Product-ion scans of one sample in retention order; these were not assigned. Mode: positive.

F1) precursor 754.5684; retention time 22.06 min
Mass: 361.2587; 362.2873; 363.2713; 392.2947; 393.2968; 394.3027; 613.6014; 695.4953; 711.6118; 735.7322; 736.5983
intensity: 15; 30; 19; 64; 100; 51; 8; 9; 8; 4; 36

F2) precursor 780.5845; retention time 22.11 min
Mass: 387.3126; 388.3591; 389.3873; 392.3655; 393.3509; 394.3585; 639.6058; 721.5798; 737.5714; 761.6869; 762.6698
intensity: 24; 52; 35; 71; 100; 53; 27; 77; 16; 7; 39

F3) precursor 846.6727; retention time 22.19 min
Mass: 184.0751; 661.6513; 788.6991
intensity: 11; 100; 24

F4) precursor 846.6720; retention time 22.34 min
Mass: 661.7114; 705.6470; 788.7056
intensity: 100; 37; 34

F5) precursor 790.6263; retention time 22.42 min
Mass: 184.0491; 185.0591; 186.0514
intensity: 100; 24; 6

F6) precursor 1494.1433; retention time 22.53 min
Mass: 605.6543; 606.7167; 607.6175; 745.1061; 747.0330; 747.8179; 748.7145; 760.6469; 774.7589; 790.7242; 1352.3247; 1412.3884; 1434.9590; 1449.1091
intensity: 48; 100; 28; 13; 72; 32; 16; 8; 30; 24; 16; 14; 17; 5

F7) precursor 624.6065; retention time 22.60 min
Mass: 203.1096; 239.2942; 269.3162; 274.1415; 283.2375; 295.1810; 297.2983; 313.3857; 322.3356; 339.3697; 340.3066; 342.2964; 354.3091; 412.3389; 537.5647; 548.5441; 562.4235; 565.1979; 566.6099; 605.8086; 606.8342; 607.5264
intensity: 6; 5; 11; 5; 8; 8; 19; 5; 4; 13; 19; 5; 5; 6; 15; 100; 8; 5; 82; 5; 25; 6

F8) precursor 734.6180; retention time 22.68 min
Mass: 184.0632; 593.5661; 636.5959
intensity: 10; 100; 11

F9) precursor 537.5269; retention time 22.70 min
Mass: 99.1160; 123.1222; 127.0852; 137.1645; 141.1712; 155.0788; 169.1874; 183.2065; 239.2677; 257.2641; 263.2989; 280.3419; 281.2801; 282.2842; 297.2590; 299.3328; 504.1339; 519.4477; 520.2435
intensity: 15; 5; 11; 7; 16; 18; 13; 7; 14; 7; 23; 5; 100; 16; 36; 20; 6; 14; 7

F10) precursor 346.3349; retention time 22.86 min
Mass: 79.0981; 81.1061; 83.1089; 85.0742; 93.0765; 95.1221; 97.1208; 99.0996; 114.1528; 116.1421; 121.1021; 122.1606; 123.1111; 124.1616; 125.1680; 129.1604; 135.1333; 137.1653; 139.1076; 142.1246; 149.1236; 153.1000; 158.1902; 254.3114; 290.3064; 328.3937
intensity: 8; 18; 11; 8; 11; 26; 22; 12; 10; 5; 43; 9; 8; 6; 11; 4; 45; 9; 6; 4; 32; 9; 11; 100; 7; 13

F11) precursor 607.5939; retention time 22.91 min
Mass: 95.0858; 362.1312; 439.2062; 495.2688; 551.3318
intensity: 5; 5; 11; 100; 54

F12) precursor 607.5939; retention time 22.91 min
Mass: 299.2655; 300.2504; 301.3488; 346.3351; 347.3927; 348.3825; 495.3704; 551.3083; 571.8160; 572.6069; 589.6143; 590.6854
intensity: 20; 25; 24; 17; 26; 19; 15; 100; 8; 79; 13; 70

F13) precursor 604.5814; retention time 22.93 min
Mass: 264.3114; 282.3302; 299.2632; 340.3726; 345.4075; 569.5857; 574.6705; 585.9735; 586.7593; 587.6143
intensity: 100; 13; 46; 10; 47; 60; 11; 11; 94; 49

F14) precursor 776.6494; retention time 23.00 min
Mass: 164.0092; 184.0743; 185.0779; 186.0787; 733.5179
intensity: 5; 100; 22; 7; 11

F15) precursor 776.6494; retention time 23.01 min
Mass: 184.0566; 185.0460; 186.0595; 414.3463; 483.4219; 635.6033; 653.6500; 733.5450
intensity: 98; 19; 6; 8; 5; 14; 6; 100

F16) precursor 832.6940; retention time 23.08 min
Mass: 184.1221; 390.3115; 415.3015; 418.2994; 447.4956; 448.4888; 492.4426; 523.2332; 551.4179; 590.3978; 647.6653; 691.5657; 730.1476; 730.9349; 731.7369; 750.4988; 772.6494; 773.6370; 774.6187; 775.6068; 788.5843; 789.6538; 796.7540; 813.8375; 814.7882; 815.8825
intensity: 9; 5; 45; 87; 11; 5; 10; 11; 4; 4; 61; 64; 5; 11; 26; 10; 17; 31; 100; 9; 10; 11; 5; 5; 22; 5

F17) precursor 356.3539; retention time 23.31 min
Mass: 106.0923; 109.0756; 264.3026; 265.2134; 282.2747; 296.3412; 320.2311; 322.9577; 338.3521
intensity: 14; 13; 6; 9; 5; 16; 10; 16; 100

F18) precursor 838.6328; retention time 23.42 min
Mass: 655.6750; 777.9802; 778.9113; 779.8990
intensity: 15; 14; 78; 100

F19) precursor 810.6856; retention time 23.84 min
Mass: 120.9668; 133.0874; 146.9827; 164.0092; 184.0746; 185.0786; 207.9998; 247.2076; 262.2548; 264.2708; 280.2657; 291.2341; 418.3434; 419.3471; 603.5419; 605.5685; 626.5897; 627.5303; 627.6068; 647.6003; 669.5838; 750.5786; 751.5748; 767.5698
intensity: 19; 9; 100; 32; 47; 6; 13; 7; 33; 9; 6; 7; 9; 6; 6; 26; 24; 12; 54; 34; 29; 11; 68; 7

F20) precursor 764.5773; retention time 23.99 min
Mass: 146.9825; 640.6033
intensity: 42; 100

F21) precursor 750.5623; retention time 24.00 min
Mass: 184.0951; 185.0876; 364.2913; 387.2475; 390.4189; 603.9171; 609.6894; 625.5816; 626.6053; 629.4044; 651.7080; 652.6337; 663.3860; 689.5413; 692.6509; 694.6199; 706.8732; 707.6475; 731.8792; 732.6696; 733.7892
intensity: 35; 9; 18; 9; 16; 4; 10; 4; 100; 6; 9; 10; 30; 6; 17; 4; 5; 24; 6; 18; 6

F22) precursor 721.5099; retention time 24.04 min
Mass: 106.9553; 122.0472; 142.8946; 163.8235; 184.0745; 185.0780; 209.8590; 235.7637; 254.1026; 324.0323; 433.3873; 446.7903; 541.8290; 640.5994
intensity: 5; 5; 4; 4; 100; 16; 7; 5; 5; 5; 4; 5; 5; 8

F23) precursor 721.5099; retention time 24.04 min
Mass: 170.1741; 184.1476; 185.1856; 401.2372; 409.4092; 410.3878; 436.5146; 437.2862; 463.5091; 464.3698; 549.6035; 560.6562; 571.2939; 580.6177; 589.6479; 597.6240; 623.6696; 648.5304; 663.5907; 691.6644; 702.7415; 703.7920; 704.6154
intensity: 5; 100; 13; 4; 4; 6; 6; 18; 9; 4; 4; 4; 4; 9; 5; 7; 11; 5; 5; 4; 25; 21; 9

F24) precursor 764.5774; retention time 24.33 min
Mass: 184.1113; 307.3586; 495.3473; 496.3461; 497.4821; 579.6505; 618.7731; 620.5172; 621.6166; 623.4263; 626.7261; 639.4921; 640.7233; 643.6438; 644.6923; 663.6318; 665.6401; 666.6618; 704.7368; 721.6438; 745.7036; 746.6633; 747.5540; 748.6172
intensity: 8; 7; 53; 19; 4; 5; 4; 5; 5; 38; 9; 6; 68; 32; 60; 11; 67; 100; 7; 15; 33; 54; 5; 6

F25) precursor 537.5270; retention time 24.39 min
Mass: 113.1200; 123.0994; 125.1603; 127.1068; 137.1565; 155.1627; 165.1596; 169.1618; 221.2557; 225.2199; 239.2542; 263.3293; 281.2383; 297.3432
intensity: 13; 11; 4; 19; 8; 27; 5; 21; 5; 46; 20; 41; 100; 52

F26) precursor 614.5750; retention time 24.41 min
Mass: 184.0767; 208.9387; 231.1745; 264.2706; 302.3731; 308.0796; 327.1623; 392.3938; 425.4366; 584.3267
intensity: 100; 42; 41; 73; 37; 42; 46; 71; 43; 46

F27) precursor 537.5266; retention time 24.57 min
Mass: 99.1378; 113.0065; 123.1315; 141.1279; 155.0884; 169.1476; 225.2203; 239.2330; 257.2787; 263.3142; 281.2330; 282.2154; 297.3252; 299.2481; 309.3475; 504.1219; 519.4620; 520.0703
intensity: 8; 6; 5; 8; 10; 9; 12; 10; 6; 15; 100; 18; 15; 25; 8; 8; 12; 14

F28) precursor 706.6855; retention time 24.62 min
Mass: 184.1042; 356.3895; 357.4389; 440.4652; 452.5003; 454.2336; 559.2803; 565.7228; 579.6147; 580.5231; 604.4050; 629.6676; 630.7205; 646.7937; 648.5648; 675.7125; 688.6714
intensity: 31; 30; 19; 11; 8; 23; 5; 7; 40; 100; 4; 4; 44; 9; 73; 11; 50

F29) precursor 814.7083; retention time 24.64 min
Mass: 184.0743; 185.0780; 264.2699; 265.2732; 266.2758
intensity: 100; 5; 16; 12; 6

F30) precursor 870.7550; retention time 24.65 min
Mass: 184.0327; 632.6303; 650.6713; 794.6888; 812.1008; 812.7392
intensity: 18; 20; 9; 100; 17; 25

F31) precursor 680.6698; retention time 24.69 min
Mass: 278.1863; 329.2585; 330.3568; 338.3282; 349.0876; 357.0931; 358.3755; 381.2513; 433.2377; 456.1673; 537.6308; 541.1769; 575.4318; 604.5910; 609.3627; 620.7616; 621.8181; 622.5996; 623.5795; 626.9074; 632.5383; 636.3364; 662.0331; 662.7998; 663.6254
intensity: 5; 6; 9; 12; 7; 10; 6; 5; 6; 5; 5; 7; 8; 100; 4; 4; 15; 80; 4; 4; 5; 5; 13; 99; 66

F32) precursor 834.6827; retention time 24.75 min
Mass: 184.0744; 185.0778; 747.4927; 834.6848
intensity: 11; 2; 3; 100

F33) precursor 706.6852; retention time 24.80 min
Mass: 95.9961; 184.0743; 202.8418; 261.0157; 313.2036; 431.6503; 469.7750; 473.9431; 529.1320; 580.3716; 591.6619
intensity: 4; 100; 4; 5; 4; 4; 5; 4; 4; 10; 4

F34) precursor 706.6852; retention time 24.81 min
Mass: 184.0763; 203.1619; 338.3505; 356.1736; 366.7793; 369.3716; 417.2678; 446.4296; 450.6652; 453.2008; 469.4266; 533.6072; 547.5536; 556.2710; 560.5275; 565.6313; 576.6652; 579.5631; 580.5254; 581.3082; 625.2712; 630.7642; 632.6500; 646.7260; 648.6543; 662.9866; 670.8780; 675.7305; 679.6523; 680.6153; 687.7530; 688.7609; 689.8521
intensity: 100; 6; 4; 8; 6; 7; 6; 5; 7; 7; 10; 9; 6; 5; 8; 12; 14; 52; 78; 6; 6; 34; 13; 18; 7; 19; 13; 30; 6; 4; 6; 92; 17

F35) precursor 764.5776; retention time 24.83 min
Mass: 184.1440; 425.4313; 607.3282; 623.6824; 640.8100; 663.6183; 679.6411; 703.9738; 706.3383; 721.6764; 745.7168; 746.6329; 747.5470
intensity: 5; 10; 6; 13; 14; 13; 5; 7; 8; 6; 46; 100; 9

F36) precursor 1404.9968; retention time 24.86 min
Mass: 297.1118; 568.1704; 611.5007; 648.5987; 666.5978; 714.0098; 781.5972; 785.4696; 794.3785; 797.5793; 804.6028; 815.6700; 851.6616; 857.8634; 858.6267; 872.2463; 907.1877; 970.6956; 998.5762; 1012.8571; 1126.6936; 1127.9410; 1208.0660; 1242.6945; 1337.1926; 1345.1364; 1359.4116; 1368.1368; 1373.1304; 1387.7068
intensity: 50; 32; 86; 48; 38; 27; 36; 15; 70; 58; 40; 72; 47; 70; 33; 77; 27; 27; 47; 70; 18; 45; 48; 34; 21; 100; 19; 28; 23; 19

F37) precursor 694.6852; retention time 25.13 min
Mass: 307.3686; 324.3023; 365.4374; 385.7516; 408.4770; 428.4740; 429.4182; 450.1892; 470.1738; 556.5433; 579.7355; 592.8760; 604.6236; 609.9763; 618.6402; 619.4834; 622.6436; 634.4186; 636.0087; 636.6774; 638.8105; 659.7544; 676.0064; 676.6915; 677.4594
intensity: 16; 11; 38; 6; 15; 5; 9; 7; 7; 5; 15; 7; 9; 18; 27; 13; 5; 14; 11; 8; 18; 8; 6; 100; 31

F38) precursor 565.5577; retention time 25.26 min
Mass: 113.0761; 123.1003; 127.1403; 137.1577; 141.0625; 151.1497; 155.1696; 165.1707; 169.0600; 179.2140; 183.1353; 197.1487; 211.2274; 239.2163; 253.1933; 257.2469; 281.2780; 282.3048; 291.2998; 297.2789; 309.2304; 327.3568; 547.6742; 548.4788
intensity: 22; 10; 28; 5; 21; 7; 21; 5; 25; 4; 34; 20; 8; 21; 54; 12; 23; 4; 48; 50; 100; 7; 4; 4

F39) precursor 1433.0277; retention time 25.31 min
Mass: 576.6279; 583.1993; 610.6464; 611.6653; 622.8376; 661.1660; 795.6727; 811.4877; 821.9415; 822.9858; 823.6119; 824.4652; 839.4608; 843.6912; 844.7146; 849.7761; 850.4506; 853.5919; 858.3323; 859.6936; 872.1919; 883.6355; 885.7562; 886.6124; 897.5007; 1011.7371; 1068.0178; 1176.6086; 1178.7549; 1190.9368; 1252.3868; 1265.0331; 1269.8998; 1270.9268; 1374.6320; 1415.0500
intensity: 46; 8; 100; 21; 22; 15; 7; 8; 13; 10; 10; 15; 9; 23; 27; 9; 10; 19; 70; 16; 52; 10; 21; 31; 9; 18; 12; 12; 11; 22; 7; 7; 20; 17; 15; 10

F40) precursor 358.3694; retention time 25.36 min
Mass: 88.0937; 106.1460; 199.1342; 265.2748; 266.9691; 269.1614; 285.2442; 297.3542; 314.2131; 315.3845; 339.4178; 341.3263
intensity: 19; 92; 34; 26; 19; 16; 35; 21; 21; 50; 100; 44

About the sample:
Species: Homo sapiens
MS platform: LTQ Orbitrap Velos
This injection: material: cells; treatment: viral protein NSP6 plasmid; strain: HEK293T; time: 48 h
Data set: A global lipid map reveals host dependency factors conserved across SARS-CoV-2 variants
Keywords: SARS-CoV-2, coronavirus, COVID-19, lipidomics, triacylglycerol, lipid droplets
